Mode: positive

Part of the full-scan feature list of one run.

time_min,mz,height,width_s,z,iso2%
4.52,536.212,4.2e1,4,-,-
4.52,110.013,1.3e1,5,-,-
4.52,114.971,1.2e1,6,-,-
4.54,279.165,4.4e1,3,-,-
4.54,154.986,1.4e1,4,-,-
4.54,597.155,1.0e1,5,-,-
4.54,117.929,7.1e0,4,-,-
4.54,130.004,7.1e0,9,-,-
4.55,112.010,2.1e1,3,-,-
4.55,145.925,9.3e0,3,-,-
4.57,115.966,1.4e1,3,-,-
4.58,130.963,5.4e1,15,-,-
4.58,186.954,3.7e1,6,-,-
4.58,756.308,1.4e1,5,-,-
4.58,496.201,3.1e1,4,-,-
4.59,609.173,2.1e1,4,-,-
4.59,157.998,1.7e1,10,-,-
4.59,111.978,1.4e1,5,-,-
4.60,515.137,9.1e0,6,-,-
4.63,141.955,3.7e1,14,-,-
4.63,163.126,2.0e1,2,-,-
4.64,112.957,1.6e1,6,-,-
4.65,358.135,6.5e1,3,-,-
4.65,323.125,6.3e1,4,-,-
4.65,111.515,7.1e0,6,-,-
4.66,669.149,4.4e1,4,-,-
4.66,137.054,1.8e1,4,-,-
4.66,110.016,1.3e1,11,-,-
4.67,593.140,5.3e1,6,-,-
4.68,209.070,8.1e0,5,-,-
4.68,159.956,9.8e0,6,-,-
4.68,209.084,8.0e0,4,-,-
4.68,156.963,7.2e0,5,-,-
4.69,331.145,6.3e1,2,-,-
4.69,596.146,1.6e1,5,-,-
4.70,577.139,2.8e1,5,-,-
4.70,625.159,2.3e1,5,-,-
4.73,100.510,1.0e1,7,-,-
4.74,450.095,3.4e1,3,-,-
4.74,111.985,1.7e1,7,-,-
4.74,578.136,1.1e1,5,-,-
4.74,316.031,1.0e1,3,-,-
4.75,831.215,3.2e1,3,-,-
4.75,699.050,8.0e0,6,-,-
4.76,655.162,3.7e1,3,-,-
4.79,186.954,3.6e1,4,-,-
4.79,114.969,1.5e1,4,-,-
4.79,130.006,9.1e0,4,-,-
4.80,113.961,5.6e1,37,-,-
4.81,577.144,2.8e1,6,-,-
4.81,100.503,9.1e0,4,-,-
4.83,595.152,3.3e1,5,-,-
4.83,169.975,1.4e1,8,-,-
4.84,374.998,4.2e1,3,-,-
4.85,854.114,5.8e1,3,-,-
4.85,679.083,3.0e1,4,-,-
4.85,855.120,6.5e1,2,-,-
4.85,763.164,3.6e1,4,-,-
4.85,709.207,9.1e0,3,-,-
4.86,1624.283,2.7e1,3,-,-
4.86,428.060,2.5e1,2,2,-
4.86,114.973,1.2e1,2,-,-
4.87,1626.335,2.3e1,3,-,-
4.87,809.131,1.9e1,5,-,-
4.87,797.118,1.5e1,4,-,-
4.88,1541.398,3.4e1,3,-,-
4.89,413.052,3.2e1,4,-,-
4.89,770.186,2.9e1,3,-,-
4.89,1596.300,2.6e1,3,-,-
4.89,870.107,1.5e1,5,-,-
4.89,149.947,7.1e0,6,-,-
4.90,648.069,4.2e1,5,-,-
4.90,158.002,1.3e1,4,-,-
4.90,479.107,1.0e1,4,-,-
4.91,658.172,9.7e0,3,-,-
4.92,186.954,3.6e1,6,-,-
4.92,169.970,1.1e1,4,-,-
4.93,851.227,1.7e1,4,-,-
4.94,156.963,9.1e0,2,-,-
4.95,595.144,2.9e1,6,-,-
4.95,225.069,2.8e1,3,-,-
4.96,207.058,4.7e1,4,-,-
4.96,516.152,2.5e1,4,-,-
4.96,712.264,7.1e0,4,-,-
4.96,567.157,3.1e1,3,-,-
4.96,577.142,3.1e1,6,-,-
4.96,100.501,9.1e0,5,-,-
4.97,130.964,5.0e1,22,-,-
4.97,495.123,2.1e1,6,-,-
4.97,114.969,1.1e1,10,-,-
4.98,182.186,4.7e1,3,-,-
4.98,355.108,3.7e1,7,-,-
4.98,145.921,1.3e1,7,-,-
4.99,347.069,4.6e1,3,-,-
4.99,115.963,1.5e1,6,-,-
4.99,182.969,1.1e1,4,-,-
5.00,128.951,4.7e1,5,-,-
5.00,112.955,1.6e1,5,-,-
5.00,673.196,1.2e1,5,-,-
5.01,171.986,1.2e1,3,-,-
5.01,156.968,1.1e1,4,-,-
5.02,510.229,2.5e1,3,-,-
5.02,534.205,1.0e1,5,-,-
5.05,661.149,1.6e1,3,-,-
5.05,539.242,1.1e1,6,-,-
5.05,273.165,9.1e0,3,-,-
5.06,655.176,2.2e1,3,-,-
5.06,493.117,1.7e1,2,-,-
5.07,112.015,1.6e1,14,-,-
5.07,606.177,1.1e1,5,-,-
5.07,208.934,7.1e0,2,-,-
5.08,207.064,8.1e0,3,-,-
5.09,117.933,1.2e1,7,-,-
5.10,509.119,3.3e1,3,-,-
5.10,112.952,1.2e1,2,-,-
5.11,110.013,1.6e1,10,-,-
5.11,139.983,1.1e1,5,-,-
5.12,112.013,2.1e1,13,-,-
5.12,744.178,1.0e1,4,-,-
5.12,351.064,8.1e0,5,-,-
5.13,111.016,4.1e1,45,-,-
5.13,626.173,3.2e1,4,-,-
5.13,787.184,2.7e1,4,-,-
5.13,159.960,1.2e1,6,-,-
5.15,141.957,3.7e1,8,-,-
5.16,111.979,2.3e1,6,-,-
5.16,157.993,1.6e1,10,-,-
5.17,128.948,5.6e1,47,-,-
5.18,799.138,2.2e1,5,-,-
5.18,110.015,1.4e1,6,-,-
5.19,182.969,1.7e1,4,-,-
5.19,100.504,1.1e1,2,-,-
5.19,156.966,1.0e1,3,-,-
5.19,336.165,8.1e0,4,-,-
5.20,113.959,5.2e1,3,-,-
5.20,503.193,2.3e1,3,-,-
5.20,145.924,1.4e1,6,-,-
5.22,112.957,2.2e1,6,-,-
5.22,115.961,1.4e1,4,-,-
5.23,357.136,1.4e1,3,-,-
5.23,123.041,9.1e0,3,-,-
5.25,105.028,1.4e1,5,-,-
5.25,100.508,1.4e1,5,-,-
5.25,875.182,1.2e1,4,-,-
5.26,128.950,5.0e1,3,-,-
5.26,550.229,1.8e1,4,-,-
5.28,186.949,3.7e1,4,-,-
5.29,330.061,1.1e1,4,-,-
5.29,588.056,6.2e1,4,-,-
5.30,829.167,4.7e1,5,-,-
5.30,830.142,2.7e1,5,-,-
5.30,713.207,8.2e0,4,-,-
5.31,492.112,5.8e1,5,-,-
5.31,757.183,3.0e1,4,-,-
5.31,258.885,8.1e0,4,-,-
5.32,158.002,1.6e1,7,-,-
5.33,110.017,1.2e1,4,-,-
5.34,859.152,2.0e1,4,-,-
5.34,191.136,2.5e1,5,-,-
5.36,133.099,2.7e1,3,-,-
5.37,112.955,1.7e1,6,-,-
5.37,112.016,1.3e1,3,-,-
5.37,149.132,1.1e1,3,-,-
5.40,158.000,1.7e1,6,-,-
5.40,154.984,1.0e1,3,-,-
5.40,835.245,2.0e1,3,-,-
5.40,771.187,1.3e1,5,-,-
5.42,169.977,1.5e1,4,-,-
5.42,114.964,1.2e1,18,-,-
5.43,128.948,5.3e1,19,-,-
5.45,186.952,3.3e1,3,-,-
5.45,111.978,2.1e1,6,-,-
5.46,115.962,1.6e1,5,-,-
5.47,110.014,1.8e1,3,-,-
5.49,112.951,1.3e1,7,-,-
5.49,171.995,1.3e1,5,-,-
5.49,111.515,8.1e0,5,-,-
5.51,745.176,3.0e1,4,-,-
5.52,494.123,6.0e1,4,-,-
5.52,331.077,3.0e1,4,-,-
5.52,154.982,1.9e1,8,-,-
5.53,754.233,4.9e1,2,-,-
5.53,771.204,2.2e1,3,-,-
5.54,186.954,3.7e1,3,-,-
5.54,711.172,3.6e1,3,-,-
5.54,117.931,1.6e1,5,-,-
5.54,492.132,8.1e0,5,-,-
5.56,110.015,1.8e1,3,-,-
5.56,241.878,1.0e1,7,-,-
5.56,801.204,3.4e1,5,-,-
5.58,112.956,1.2e1,5,-,-
5.58,111.513,1.1e1,2,-,-
5.59,169.975,1.8e1,4,-,-
5.61,156.961,1.0e1,5,-,-
5.61,130.000,9.1e0,13,-,-
5.62,112.011,2.2e1,5,-,-
5.64,659.180,5.9e1,3,-,-
5.64,111.975,1.6e1,3,-,-
5.64,241.871,1.2e1,3,-,-
5.65,141.958,4.5e1,15,-,-
5.65,159.960,1.6e1,10,-,-
5.66,719.202,6.4e1,6,-,-
5.66,599.291,3.5e1,4,-,-
5.66,600.307,1.6e1,4,-,-
5.67,186.952,4.4e1,10,-,-
5.68,139.984,1.6e1,4,-,-
5.68,102.007,8.1e0,3,-,-
5.69,182.960,1.4e1,6,-,-
5.69,171.992,1.2e1,9,-,-
5.69,143.953,1.1e1,5,-,-
5.70,156.961,1.6e1,4,-,-
5.70,157.995,1.4e1,4,-,-
5.73,115.961,1.7e1,3,-,-
5.75,171.992,1.2e1,9,-,-
5.76,128.949,5.8e1,17,-,-
5.76,114.968,1.7e1,5,-,-
5.77,186.955,4.0e1,3,-,-
5.77,771.199,3.9e1,3,-,-
5.78,330.063,9.1e0,4,-,-
5.78,112.011,2.0e1,6,-,-
5.78,130.006,9.1e0,6,-,-
5.80,110.014,1.8e1,10,-,-
5.82,831.209,9.1e0,5,-,-
5.82,111.517,8.1e0,7,-,-
5.83,186.951,4.2e1,5,-,-
5.83,158.001,2.0e1,8,-,-
5.83,236.941,7.1e0,4,-,-
5.84,113.961,6.2e1,46,-,-
5.84,169.972,1.9e1,8,-,-
5.84,745.165,1.5e1,3,-,-
5.84,558.149,2.6e1,4,-,-
5.87,801.193,8.1e0,5,-,-
5.89,143.953,8.1e0,4,-,-
5.89,114.964,1.1e1,8,-,-
5.91,141.955,3.5e1,8,-,-
5.92,156.961,1.0e1,5,-,-
5.92,236.942,7.1e0,4,-,-
5.93,1123.239,1.1e1,6,-,-
5.95,102.010,8.1e0,14,-,-
5.95,1466.626,1.2e1,5,-,-
5.98,1704.861,3.7e1,5,-,-
5.98,1707.218,1.1e1,2,-,-
5.98,1209.537,7.1e0,3,-,-
5.99,687.170,1.1e1,4,-,-
6.00,745.162,2.7e1,3,-,-
6.00,126.953,1.1e1,4,-,-
6.00,100.510,1.1e1,3,-,-
6.00,193.110,8.1e0,3,-,-
6.01,171.986,1.8e1,4,-,-
6.02,1279.162,1.0e1,2,-,-
6.03,142.973,9.1e0,7,-,-
6.03,157.084,7.9e0,7,-,-
6.04,110.015,2.2e1,9,-,-
6.04,111.985,2.2e1,8,-,-
6.05,117.934,1.3e1,4,-,-
6.05,700.176,3.2e1,4,-,-
6.05,469.099,2.6e1,3,-,-
6.05,184.970,1.0e1,4,-,-
6.05,130.001,8.6e0,11,-,-
6.06,100.504,1.8e1,6,-,-
6.06,156.968,1.5e1,6,-,-
6.06,159.961,1.4e1,7,-,-
6.06,579.117,8.1e0,5,-,-
6.08,659.177,1.8e1,3,-,-
6.08,114.970,1.5e1,9,-,-
6.09,115.962,1.7e1,8,-,-
6.09,154.991,1.2e1,3,-,-
6.10,690.193,1.8e1,2,-,-
6.11,207.052,1.3e1,4,-,-
6.11,143.956,1.2e1,4,-,-
6.11,171.985,1.1e1,5,-,-
6.14,100.507,1.7e1,4,-,-
6.15,141.955,3.8e1,15,-,-
6.15,145.926,1.8e1,15,-,-
6.19,184.987,8.1e0,6,-,-
6.20,154.987,1.2e1,4,-,-
6.22,130.004,1.0e1,7,-,-
6.23,557.141,2.9e1,4,-,-
6.26,115.964,1.7e1,8,-,-
6.26,114.967,1.2e1,7,-,-
6.26,187.950,7.1e0,4,-,-
6.27,100.503,9.1e0,3,-,-
6.28,143.962,1.4e1,4,-,-
6.28,711.170,9.1e0,3,-,-
6.29,689.190,4.4e1,4,-,-
6.29,139.982,1.1e1,7,-,-
6.31,137.979,8.6e0,6,-,-
6.32,100.506,1.7e1,9,-,-
6.32,159.962,1.3e1,4,-,-
6.33,430.120,5.1e1,3,-,-
6.36,157.997,2.0e1,5,-,-
6.36,515.105,1.2e1,4,-,-
6.37,145.932,1.4e1,4,-,-
6.38,141.957,3.8e1,17,-,-
6.38,171.991,1.6e1,7,-,-
6.38,139.986,1.3e1,4,-,-
6.38,832.125,1.0e1,4,-,-
6.39,656.086,1.2e1,3,-,-
6.40,797.254,5.0e1,4,-,-
6.40,112.014,2.6e1,14,-,-
6.40,114.965,1.1e1,7,-,-
6.41,113.962,6.4e1,38,-,-
6.41,873.155,5.1e1,4,-,-
6.41,177.051,1.4e1,4,-,-
6.41,126.952,9.4e0,4,-,-
6.41,117.960,7.1e0,4,-,-
6.43,112.015,2.2e1,4,-,-
6.43,158.001,1.8e1,3,-,-
6.43,117.930,1.0e1,16,-,-
6.44,112.955,1.8e1,4,-,-
6.46,129.999,7.1e0,3,-,-
6.48,149.948,1.4e1,4,-,-
6.48,111.514,7.1e0,10,-,-
6.49,159.960,1.2e1,3,-,-
6.49,157.078,1.0e1,6,-,-
6.51,128.948,6.1e1,6,-,-
6.52,100.507,2.2e1,11,-,-
6.52,145.930,1.7e1,6,-,-
6.55,143.961,1.0e1,3,-,-
6.57,156.961,1.1e1,3,-,-
6.57,102.029,7.1e0,4,-,-
6.59,303.865,8.1e0,4,-,-
6.61,141.956,4.1e1,11,-,-
6.62,549.292,2.6e1,5,-,-
6.62,114.966,1.5e1,7,-,-
6.62,770.369,9.1e0,4,-,-
6.63,801.258,1.2e1,3,-,-
6.63,154.991,1.0e1,3,-,-
6.64,110.018,2.2e1,8,-,-
6.64,550.304,1.1e1,4,-,-
6.64,101.062,7.3e0,3,-,-
6.65,111.982,3.1e1,13,-,-
6.65,110.014,2.2e1,7,-,-
6.65,112.956,2.0e1,5,-,-
6.65,764.380,8.3e0,4,-,-
6.66,158.000,1.9e1,16,-,-
6.66,139.988,1.4e1,4,-,-
6.66,130.001,1.2e1,9,-,-
6.66,111.518,1.0e1,9,-,-
6.67,143.957,1.6e1,8,-,-
6.67,112.517,7.1e0,3,-,-
6.69,186.954,5.0e1,18,-,-
6.71,126.953,9.1e0,3,-,-
6.72,112.013,3.4e1,27,-,-
6.77,110.018,2.0e1,6,-,-
6.77,112.515,9.1e0,9,-,-
6.78,156.965,1.7e1,5,-,-
6.79,113.014,8.1e0,5,-,-
6.79,117.934,7.1e0,6,-,-
6.80,112.958,1.1e1,3,-,-
6.81,171.991,1.2e1,4,-,-
6.82,127.964,7.1e0,4,-,-
6.82,110.015,2.9e1,28,-,-
6.83,141.958,4.3e1,7,-,-
6.84,157.084,7.1e0,6,-,-
6.85,145.929,1.9e1,8,-,-
6.87,186.952,5.1e1,10,-,-
6.88,169.978,2.3e1,4,-,-
6.88,115.962,2.0e1,26,-,-
6.88,171.988,1.2e1,3,-,-
6.90,112.011,3.0e1,12,-,-
6.91,111.983,2.9e1,5,-,-
6.93,303.866,1.0e1,5,-,-
6.94,100.505,1.2e1,6,-,-
6.97,139.984,1.1e1,7,-,-
6.99,141.958,4.7e1,13,-,-
6.99,130.012,9.1e0,4,-,-
6.99,102.008,8.1e0,4,-,-
7.00,599.291,4.6e1,5,-,-
7.00,145.926,1.4e1,6,-,-
7.00,100.509,1.3e1,12,-,-
7.01,557.161,1.3e1,4,-,-
7.01,621.271,8.4e0,4,-,-
7.03,114.971,1.2e1,6,-,-
7.03,153.960,7.1e0,3,-,-
7.04,303.882,1.1e1,8,-,-
7.04,171.148,7.1e0,6,-,-
7.04,126.972,7.1e0,3,-,-
7.04,143.959,1.0e1,7,-,-
7.04,172.973,8.1e0,4,-,-
7.05,111.980,2.2e1,9,-,-
7.08,115.959,1.4e1,4,-,-
7.09,156.960,9.1e0,4,-,-
7.10,182.955,7.1e0,4,-,-
7.10,113.011,7.1e0,6,-,-
7.11,112.960,1.3e1,7,-,-
7.12,549.143,9.0e0,4,-,-
7.12,559.253,8.1e0,2,-,-
7.13,159.966,1.1e1,4,-,-
7.15,169.973,2.0e1,3,-,-
7.15,141.954,3.9e1,4,-,-
7.15,711.350,2.1e1,5,-,-
7.16,195.133,6.2e1,3,-,-
7.16,352.210,3.2e1,4,-,-
7.18,710.355,3.6e1,4,-,-
7.19,169.978,1.5e1,3,-,-
7.20,102.011,8.1e0,4,-,-
7.23,141.957,3.6e1,5,-,-
7.25,184.979,1.4e1,4,-,-
7.25,143.953,1.0e1,9,-,-
